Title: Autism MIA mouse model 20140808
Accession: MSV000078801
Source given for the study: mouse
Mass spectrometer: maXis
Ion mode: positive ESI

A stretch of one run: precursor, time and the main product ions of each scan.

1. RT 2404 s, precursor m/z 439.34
m/z	интенсивность [%]
439.34	83
439.29	97
439.22	31
437.36	31
437.30	31
437.24	100
431.83	42
429.86	32
422.37	33
372.18	30
371.33	29
368.63	31
341.23	31
323.25	31
308.27	32
298.83	42
288.93	30
239.14	29
232.91	32
229.04	31
197.02	35
179.02	33

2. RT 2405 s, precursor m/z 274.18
m/z	интенсивность [%]
274.19	100
255.16	39
251.09	35
244.51	50
243.68	47
241.66	45
241.09	34
238.06	50
237.01	40
236.05	46
232.13	39
227.03	29
208.18	38
204.26	33
202.25	45
183.57	35
183.08	90
175.01	49
148.55	44
114.96	35
66.23	32
50.96	30

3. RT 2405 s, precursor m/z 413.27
m/z	интенсивность [%]
413.27	100
411.32	33
410.28	18
396.28	18
387.19	14
371.26	14
361.24	21
357.18	16
354.58	27
349.17	16
325.26	15
300.39	15
285.78	16
276.93	14
266.15	21
259.17	17
237.07	20
220.17	16
141.11	18
119.08	16
68.19	18
66.97	15

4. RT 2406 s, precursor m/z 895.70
m/z	интенсивность [%]
895.60	21
893.62	15
891.93	11
866.04	11
660.39	11
650.93	12
624.89	13
568.28	11
469.33	17
469.27	18
453.29	14
451.36	14
450.43	22
450.37	37
449.36	100
424.91	12
371.26	11
288.93	11
265.95	12
242.84	12
228.21	11
173.33	11

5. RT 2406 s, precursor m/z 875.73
m/z	интенсивность [%]
875.52	8
872.56	9
844.07	9
843.57	9
831.35	10
673.88	10
632.74	10
560.41	10
558.29	9
542.52	9
470.31	8
466.92	9
450.36	25
449.36	100
443.10	8
425.30	8
409.14	8
316.09	8
315.21	8
261.58	8
226.95	13
216.08	8

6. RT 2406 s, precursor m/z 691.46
m/z	интенсивность [%]
691.77	24
691.46	100
691.21	30
689.54	25
688.43	31
687.43	31
675.72	22
655.85	22
643.40	27
621.31	28
555.43	23
521.28	24
517.29	22
497.38	25
399.92	25
354.18	24
314.67	32
273.17	22
230.93	22
226.95	25
158.08	24
148.93	23

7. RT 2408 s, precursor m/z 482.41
m/z	интенсивность [%]
482.78	16
482.46	11
482.41	40
466.38	17
443.17	11
418.37	12
411.36	11
334.10	11
315.30	11
305.18	12
285.19	13
284.18	11
283.17	100
253.27	12
248.86	12
241.70	11
239.13	12
220.90	11
177.11	27
165.58	12
133.09	26
125.33	15

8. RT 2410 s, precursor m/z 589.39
m/z	интенсивность [%]
589.40	100
589.31	30
587.42	62
587.09	31
586.38	30
586.35	60
567.73	27
554.85	28
545.37	35
519.27	27
483.20	43
431.33	37
430.91	27
389.87	28
374.93	27
344.98	28
344.22	28
322.94	33
305.25	33
243.32	38
177.09	30
172.11	26

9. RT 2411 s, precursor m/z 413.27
m/z	интенсивность [%]
413.40	16
413.33	36
413.27	100
411.32	13
411.29	9
410.37	17
377.29	11
374.28	15
347.20	14
346.98	13
346.26	16
344.23	11
344.18	15
343.29	10
319.32	14
289.28	12
215.12	10
171.11	12
161.13	10
148.98	16
147.12	16
143.21	9

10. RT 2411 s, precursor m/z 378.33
m/z	интенсивность [%]
378.55	20
378.33	100
376.32	24
376.29	22
355.18	25
333.02	21
313.24	24
309.20	23
307.27	19
307.02	20
299.51	24
295.05	23
289.25	24
276.19	21
245.09	40
231.97	20
222.93	27
209.05	24
195.12	32
181.12	33
114.04	25
96.08	29

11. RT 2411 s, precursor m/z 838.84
m/z	интенсивность [%]
839.10	26
766.80	31
702.86	29
690.30	25
634.90	27
566.97	31
537.90	27
449.35	51
447.32	31
439.07	29
430.92	32
401.32	26
393.32	35
362.93	38
329.28	27
296.94	25
228.97	27
226.95	100
179.68	26
179.00	25
158.96	38
132.08	28

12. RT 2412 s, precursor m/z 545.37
m/z	интенсивность [%]
545.36	100
543.40	67
543.36	47
530.91	32
512.33	40
510.13	33
487.38	35
449.37	34
399.50	39
379.32	34
336.03	33
298.33	37
293.18	35
287.15	33
271.98	31
263.13	30
259.17	36
259.07	31
195.15	34
185.19	34
141.09	73
102.13	31

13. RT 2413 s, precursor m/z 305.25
m/z	интенсивность [%]
305.36	14
305.30	49
305.25	100
305.16	35
305.07	14
303.22	12
303.19	10
260.19	11
229.13	14
224.12	11
212.24	25
197.98	11
188.70	13
164.07	15
137.53	12
134.02	14
116.56	11
106.95	10
94.42	12
62.30	14
61.59	10
60.71	11

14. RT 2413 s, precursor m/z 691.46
m/z	интенсивность [%]
691.85	22
691.77	27
691.64	34
691.52	50
691.46	100
689.49	23
689.45	29
688.53	24
688.48	29
688.43	22
687.51	28
675.51	25
675.18	27
658.91	24
601.42	26
462.32	22
311.29	24
291.60	31
257.95	24
226.98	26
164.14	23
89.84	25

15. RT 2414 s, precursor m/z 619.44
m/z	интенсивность [%]
619.76	16
619.44	100
619.34	18
617.55	15
617.49	36
617.45	26
617.38	30
609.08	18
555.27	15
553.43	15
526.82	15
464.17	14
451.28	15
450.16	15
441.47	16
391.19	17
390.91	14
355.95	15
346.24	15
341.24	18
294.94	15
245.19	16

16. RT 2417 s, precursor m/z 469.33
m/z	интенсивность [%]
469.39	9
469.33	100
467.78	8
467.55	8
467.43	7
467.38	17
467.28	8
466.45	9
466.38	10
466.30	8
428.18	9
399.38	7
389.78	8
379.31	7
330.17	8
319.09	9
305.24	8
297.98	8
265.98	8
265.96	11
255.23	8
216.49	7

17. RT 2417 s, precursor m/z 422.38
m/z	интенсивность [%]
422.38	94
422.23	47
377.31	47
377.25	49
373.20	44
358.42	51
357.14	45
353.29	65
321.26	43
288.91	44
255.23	88
226.96	62
222.90	44
218.95	45
217.04	45
195.12	49
182.10	73
181.17	44
181.02	51
162.30	44
151.09	53
149.04	100

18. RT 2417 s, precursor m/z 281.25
m/z	интенсивность [%]
281.24	100
281.19	34
279.23	17
279.18	5
279.09	26
265.26	34
265.14	23
256.05	15
241.16	28
224.01	28
223.21	26
209.64	11
205.20	30
185.10	5
171.97	35
161.10	36
151.14	29
139.11	27
138.13	26
134.14	30
59.71	17

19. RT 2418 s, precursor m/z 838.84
m/z	интенсивность [%]
838.58	26
836.63	27
836.03	26
834.87	29
809.04	24
794.86	32
703.10	26
702.85	59
648.85	31
502.88	27
451.39	26
449.35	42
440.90	27
440.15	29
437.15	23
430.91	39
395.31	26
391.29	28
329.52	32
309.12	27
227.95	24
226.95	100

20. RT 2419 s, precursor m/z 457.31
m/z	интенсивность [%]
457.33	100
455.34	23
455.27	21
455.23	24
455.14	23
436.26	24
419.29	21
417.92	19
400.28	21
394.26	21
388.33	19
388.28	18
349.17	18
347.23	24
297.74	19
283.93	18
265.97	19
245.22	25
242.12	36
218.92	23
190.01	23
122.09	20

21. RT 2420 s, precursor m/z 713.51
m/z	интенсивность [%]
713.60	32
713.52	100
713.43	24
711.04	33
710.95	52
710.43	22
709.47	25
651.79	22
644.46	21
595.38	21
581.34	20
511.96	22
394.87	21
378.33	20
362.92	20
352.87	25
305.26	19
265.96	20
242.94	24
235.13	19
226.95	39
165.16	20

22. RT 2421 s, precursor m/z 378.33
m/z	интенсивность [%]
378.45	5
378.33	100
376.19	7
318.29	5
310.97	7
309.23	6
292.31	8
289.24	5
262.91	8
255.23	6
238.85	5
238.22	5
235.18	6
209.05	5
195.12	12
175.04	6
169.08	7
151.09	5
142.16	6
134.10	7
123.85	7
101.13	5

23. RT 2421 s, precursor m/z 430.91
m/z	интенсивность [%]
431.31	61
431.23	15
429.31	35
429.13	15
428.30	34
428.25	14
427.32	23
390.18	14
387.22	15
363.27	20
362.93	14
343.30	18
320.10	16
311.29	17
226.95	100
205.02	15
204.13	20
161.59	16
158.97	39
149.05	18
107.09	22
96.15	13

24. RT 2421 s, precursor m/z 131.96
m/z	интенсивность [%]
130.15	100
130.13	34
121.96	28
111.55	23

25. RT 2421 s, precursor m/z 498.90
m/z	интенсивность [%]
497.39	47
497.32	32
496.42	18
496.37	16
495.56	19
495.28	17
477.35	21
476.41	17
451.36	16
448.16	16
428.42	16
333.20	26
250.87	16
249.19	18
242.06	18
227.95	16
226.95	100
213.16	21
205.11	18
167.99	17
167.11	16
158.96	44

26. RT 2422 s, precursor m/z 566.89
m/z	интенсивность [%]
565.28	34
564.64	22
564.03	19
563.90	16
509.49	17
497.38	26
483.89	19
471.34	18
430.91	44
362.93	33
338.21	17
311.29	16
298.35	17
294.94	40
279.11	16
273.19	18
226.95	100
177.09	16
158.97	60
141.11	15
135.12	19
120.84	20

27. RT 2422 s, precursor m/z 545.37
m/z	интенсивность [%]
545.37	100
543.48	21
543.42	48
543.32	26
543.28	22
542.86	21
542.82	25
520.08	20
498.45	24
477.19	20
407.35	20
407.26	25
337.16	23
278.19	21
263.13	21
251.26	20
236.05	25
215.12	23
186.52	20
176.03	21
153.00	27
102.13	39

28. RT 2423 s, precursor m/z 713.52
m/z	интенсивность [%]
713.52	100
711.46	36
681.38	18
675.27	18
645.42	21
643.73	19
643.38	22
582.35	18
507.34	18
468.31	17
450.82	23
395.18	25
330.09	18
321.25	18
293.21	21
254.77	19
226.97	18
215.20	19
211.03	22
207.62	25
158.96	23
130.17	24

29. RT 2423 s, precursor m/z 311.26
m/z	интенсивность [%]
311.29	41
311.25	100
311.15	15
309.28	11
309.22	17
309.13	23
308.25	14
304.38	11
293.27	20
292.35	20
283.04	19
280.25	24
273.06	13
257.26	13
222.41	16
213.04	13
161.10	17
160.23	18
151.93	18
139.80	19
95.41	16
74.06	24

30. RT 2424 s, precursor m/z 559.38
m/z	интенсивность [%]
559.38	100
557.36	37
556.35	17
555.93	22
555.84	22
544.89	18
526.32	21
520.08	17
474.37	18
444.88	17
443.99	19
429.19	21
425.98	22
399.33	20
315.19	19
312.89	18
295.36	20
262.19	19
218.91	18
200.11	24
141.09	21
66.41	20

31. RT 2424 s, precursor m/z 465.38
m/z	интенсивность [%]
465.22	86
463.40	61
463.30	59
462.34	64
421.35	58
420.83	59
397.22	65
396.31	59
360.32	53
329.18	57
323.05	65
283.17	53
262.86	54
239.15	100
212.78	53
195.12	64
192.04	74
184.40	76
163.14	54
158.97	65
133.09	68
125.74	81

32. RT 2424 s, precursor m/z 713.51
m/z	интенсивность [%]
713.89	14
713.76	14
713.51	100
711.46	33
711.20	15
710.51	14
709.48	27
682.37	17
637.34	19
614.74	21
579.37	15
535.92	18
512.81	14
430.98	16
405.28	16
372.90	16
365.33	16
363.30	17
218.91	14
175.05	15
174.12	15
135.01	14

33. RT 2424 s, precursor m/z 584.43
m/z	интенсивность [%]
584.73	93
582.43	98
582.10	79
578.92	84
511.38	86
449.34	89
430.90	86
414.30	77
404.87	98
399.96	98
379.92	95
362.92	77
343.23	79
310.91	86
247.16	95
246.59	95
226.95	100
215.98	79
207.10	82
163.15	93
160.97	73
87.31	71

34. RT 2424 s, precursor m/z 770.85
m/z	интенсивность [%]
767.50	19
726.41	18
702.84	24
634.89	22
634.86	18
633.23	22
566.88	38
556.43	21
503.34	18
498.90	25
430.91	41
419.23	17
365.29	20
362.92	28
349.22	18
321.57	17
227.21	21
226.95	100
215.19	18
158.96	28
153.16	24
143.08	18

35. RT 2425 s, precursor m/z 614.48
m/z	интенсивность [%]
614.50	54
614.43	43
614.38	56
612.63	66
612.33	51
611.86	44
611.37	100
597.44	100
582.33	46
581.81	47
570.02	47
533.80	46
368.20	45
347.93	46
335.05	47
315.29	50
260.17	43
181.60	44
180.12	49
158.96	51
141.09	41
133.09	64

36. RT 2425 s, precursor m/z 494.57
m/z	интенсивность [%]
494.57	100
494.33	19
473.21	21
460.79	23
432.44	23
429.40	18
428.15	23
423.36	22
362.94	36
362.12	20
298.28	21
291.05	19
288.92	29
278.13	21
268.30	19
226.95	56
225.97	21
210.72	18
158.96	18
152.14	23
151.16	17
123.35	27

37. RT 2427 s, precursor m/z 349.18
m/z	интенсивность [%]
349.29	58
349.26	59
349.18	100
349.05	21
336.62	24
333.29	26
323.28	20
282.23	27
281.72	20
281.28	19
279.06	22
277.17	19
263.70	21
252.17	21
170.09	19
165.31	23
151.15	20
151.10	19
119.75	21
118.96	19
100.96	21
100.44	21

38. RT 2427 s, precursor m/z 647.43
m/z	интенсивность [%]
647.43	76
645.91	28
645.50	43
645.31	28
644.60	29
643.74	34
599.69	34
581.32	28
572.20	27
548.27	27
471.10	26
460.97	30
447.90	59
446.89	31
378.35	26
329.17	26
312.87	26
294.94	35
232.12	35
226.95	100
199.13	37
53.64	44

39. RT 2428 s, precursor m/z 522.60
m/z	интенсивность [%]
522.60	100
522.31	14
520.57	12
520.42	23
457.34	17
455.35	12
453.27	12
432.49	14
377.05	11
374.68	12
343.53	12
327.80	12
298.27	29
293.59	12
283.46	12
271.32	14
270.31	15
210.13	14
189.92	14
184.89	13
146.41	12
130.95	11

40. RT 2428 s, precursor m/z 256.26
m/z	интенсивность [%]
256.31	10
256.26	100
256.11	10
237.82	11
233.05	10
221.14	13
215.12	10
209.91	9
200.20	13
189.67	12
179.11	9
178.99	13
169.08	12
143.52	9
139.11	12
138.32	13
136.28	12
121.87	10
115.05	11
109.10	13
106.04	9
47.73	13

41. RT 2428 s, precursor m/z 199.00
m/z	интенсивность [%]
199.13	33
199.00	76
197.06	22
188.99	17
183.09	27
178.99	25
169.07	23
165.08	26
164.22	8
160.97	23
158.98	51
150.97	26
149.98	5
148.97	100
148.88	25
148.80	26
132.99	16
130.97	86
115.53	31
102.13	34
61.96	28
52.70	24

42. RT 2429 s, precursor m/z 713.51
m/z	интенсивность [%]
713.51	100
713.35	13
711.62	12
711.46	16
711.44	19
710.50	14
643.73	12
618.82	10
594.27	11
574.40	10
456.29	11
375.17	16
365.93	14
348.89	12
330.89	18
291.16	12
291.11	10
209.02	14
204.30	10
148.00	13
139.61	10
100.64	10

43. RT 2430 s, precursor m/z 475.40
m/z	интенсивность [%]
475.39	93
475.32	52
473.78	25
473.34	62
472.35	28
457.39	41
441.26	26
436.33	30
414.25	24
393.37	23
299.14	24
276.17	22
263.48	21
223.11	25
205.11	24
170.78	31
153.01	52
137.01	28
133.98	23
133.02	32
121.01	100
46.64	24

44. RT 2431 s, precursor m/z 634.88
m/z	интенсивность [%]
632.44	40
631.44	71
617.47	32
590.47	29
566.89	32
557.31	35
539.25	33
430.92	74
378.34	28
362.93	49
307.30	35
283.29	28
259.06	33
255.25	28
228.96	29
226.95	100
176.65	37
158.97	37
90.98	38
89.01	31
57.77	28
53.10	28

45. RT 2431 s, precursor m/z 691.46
m/z	интенсивность [%]
691.80	24
691.53	40
691.47	100
689.52	29
689.43	41
676.86	25
655.91	30
642.76	25
639.30	25
624.84	24
624.49	26
587.39	33
482.32	25
425.18	27
420.88	24
419.18	24
405.33	33
351.16	25
281.90	24
271.00	26
226.98	27
158.97	49

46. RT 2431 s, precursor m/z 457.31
m/z	интенсивность [%]
457.44	40
457.41	37
457.31	100
457.21	48
455.45	37
455.33	61
455.24	53
441.29	34
411.31	47
388.21	35
351.40	48
346.79	36
344.92	37
334.27	41
331.21	37
321.88	34
303.71	56
285.71	48
280.25	50
203.18	36
159.08	47
130.37	43

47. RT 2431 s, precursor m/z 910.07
m/z	интенсивность [%]
910.10	100
908.06	54
907.08	32
886.50	31
872.83	30
857.25	30
852.60	41
836.50	31
770.82	56
706.76	30
652.19	30
634.90	38
554.28	36
521.43	32
470.25	31
469.33	51
430.90	35
380.87	31
379.33	33
362.93	67
352.91	46
228.95	37

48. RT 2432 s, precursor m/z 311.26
m/z	интенсивность [%]
311.26	100
311.20	15
311.17	25
309.25	15
309.14	21
294.28	15
283.19	18
281.62	23
267.97	22
267.20	15
265.68	19
253.18	16
189.02	26
180.05	14
174.94	31
159.04	15
144.97	18
131.08	16
112.42	19
106.26	14
76.26	20
67.29	16

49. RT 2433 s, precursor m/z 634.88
m/z	интенсивность [%]
633.13	40
632.44	58
631.44	51
569.39	41
430.92	53
382.29	40
362.96	68
362.92	40
349.94	44
340.70	42
309.28	77
304.25	42
294.94	60
283.28	50
277.81	42
236.14	51
226.95	100
188.16	39
181.09	43
158.97	60
109.65	42
72.27	47

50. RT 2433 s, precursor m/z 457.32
m/z	интенсивность [%]
457.41	19
457.31	100
455.33	23
454.43	23
415.37	19
391.30	24
378.32	21
373.90	29
369.89	19
369.30	20
343.25	25
316.27	22
316.00	21
295.19	23
230.21	23
227.07	18
213.07	21
211.03	22
190.11	19
175.96	26
174.14	27
146.09	24

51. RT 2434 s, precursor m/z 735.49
m/z	интенсивность [%]
735.49	100
733.56	59
733.47	75
733.39	28
732.46	27
731.46	33
688.31	27
636.46	29
584.13	35
495.31	32
437.86	37
430.93	30
385.17	28
378.34	33
311.18	39
282.89	29
258.98	39
233.07	28
226.95	77
205.16	33
198.72	28
120.97	35

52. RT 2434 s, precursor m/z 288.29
m/z	интенсивность [%]
288.59	19
288.34	28
288.29	100
288.16	25
288.13	30
286.22	12
286.18	25
277.71	8
277.04	23
268.27	39
267.06	16
243.29	27
219.17	34
218.93	12
218.17	23
209.59	25
203.15	26
195.10	31
159.11	10
146.97	13
91.05	23

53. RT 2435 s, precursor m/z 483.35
m/z	интенсивность [%]
483.38	100
483.35	49
481.54	28
481.44	28
481.39	28
481.26	45
435.31	34
414.28	29
412.20	30
356.70	28
317.22	30
284.17	30
283.18	30
268.15	32
226.05	28
221.14	30
189.84	41
167.02	36
158.96	29
158.08	46
132.99	27
119.00	28

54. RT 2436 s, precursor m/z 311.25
m/z	интенсивность [%]
311.35	9
311.26	100
311.12	19
309.19	24
309.13	34
309.07	21
308.96	10
295.13	16
284.22	15
280.09	17
270.99	16
264.11	17
254.17	21
249.71	4
221.17	13
179.18	17
173.63	15
167.23	18
127.07	16
124.76	9
89.71	15

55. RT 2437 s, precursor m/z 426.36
m/z	интенсивность [%]
424.27	41
424.24	28
403.34	37
358.33	32
339.23	34
321.32	37
312.37	35
301.24	32
279.22	40
235.17	41
233.56	34
228.70	42
191.18	30
167.06	30
150.04	43
149.04	100
135.03	35
133.05	39
110.50	44
95.08	29
58.17	30
54.68	52

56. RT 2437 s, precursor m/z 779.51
m/z	интенсивность [%]
779.52	100
777.56	38
775.52	33
775.48	41
743.28	28
713.85	33
688.04	31
643.49	29
643.12	33
602.86	34
561.88	34
521.48	30
508.91	30
464.47	30
423.24	31
421.04	28
375.22	36
356.28	34
355.28	32
288.92	33
265.97	29
226.95	99

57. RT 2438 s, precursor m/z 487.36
m/z	интенсивность [%]
487.44	17
487.43	15
487.36	100
487.23	12
485.37	46
484.81	16
484.33	14
469.34	12
451.40	14
449.14	13
447.38	12
416.28	13
391.98	17
355.01	12
337.27	12
323.06	13
305.15	15
226.95	12
219.09	12
135.12	16
116.28	12
99.08	16

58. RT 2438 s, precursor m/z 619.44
m/z	интенсивность [%]
619.43	100
619.26	16
617.48	27
617.43	32
616.45	33
601.47	16
586.34	21
580.26	20
531.36	18
514.42	21
507.22	17
499.41	16
420.19	17
362.91	20
341.37	17
335.30	20
311.27	16
291.26	16
265.16	18
235.16	17
226.96	16
161.11	16

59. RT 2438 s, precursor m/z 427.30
m/z	интенсивность [%]
427.30	100
427.24	49
425.38	36
425.30	39
424.27	38
403.35	22
398.34	24
366.87	25
363.28	26
358.20	23
288.92	26
254.24	22
235.00	24
226.95	98
203.14	31
185.13	26
185.07	24
177.09	23
158.98	25
149.05	85
135.05	26
133.07	28

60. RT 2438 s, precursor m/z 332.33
m/z	интенсивность [%]
332.33	100
330.38	17
330.30	11
330.09	11
293.94	8
288.96	16
265.96	13
241.70	16
241.26	14
240.27	17
239.08	13
237.58	11
224.00	11
210.84	6
197.98	13
194.09	13
189.17	19
180.98	11
150.07	12
125.14	18
122.10	17
84.29	5

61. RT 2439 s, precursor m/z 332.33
m/z	интенсивность [%]
332.33	100
332.29	36
332.22	34
330.24	19
327.65	19
289.15	20
275.08	28
266.98	26
251.11	23
241.43	28
241.27	30
240.29	22
240.26	24
233.74	19
228.08	24
225.04	19
215.13	24
191.25	27
155.64	26
148.10	23
124.64	24
76.20	24

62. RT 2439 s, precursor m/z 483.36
m/z	интенсивность [%]
483.36	100
483.28	38
481.47	53
481.26	80
443.99	32
441.29	60
440.58	37
414.38	32
379.07	39
366.41	38
351.95	32
314.17	41
281.94	29
226.96	31
213.00	29
193.03	32
185.05	51
185.02	29
144.89	34
141.97	38
141.09	29
102.36	32

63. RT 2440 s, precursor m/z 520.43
m/z	интенсивность [%]
520.43	100
520.32	25
517.84	17
517.67	17
517.43	16
517.37	20
479.09	19
452.40	18
452.16	16
449.34	22
449.21	15
420.23	16
299.27	20
298.27	30
275.07	16
270.25	40
261.90	18
232.12	17
219.10	16
188.60	16
97.61	18
45.43	17
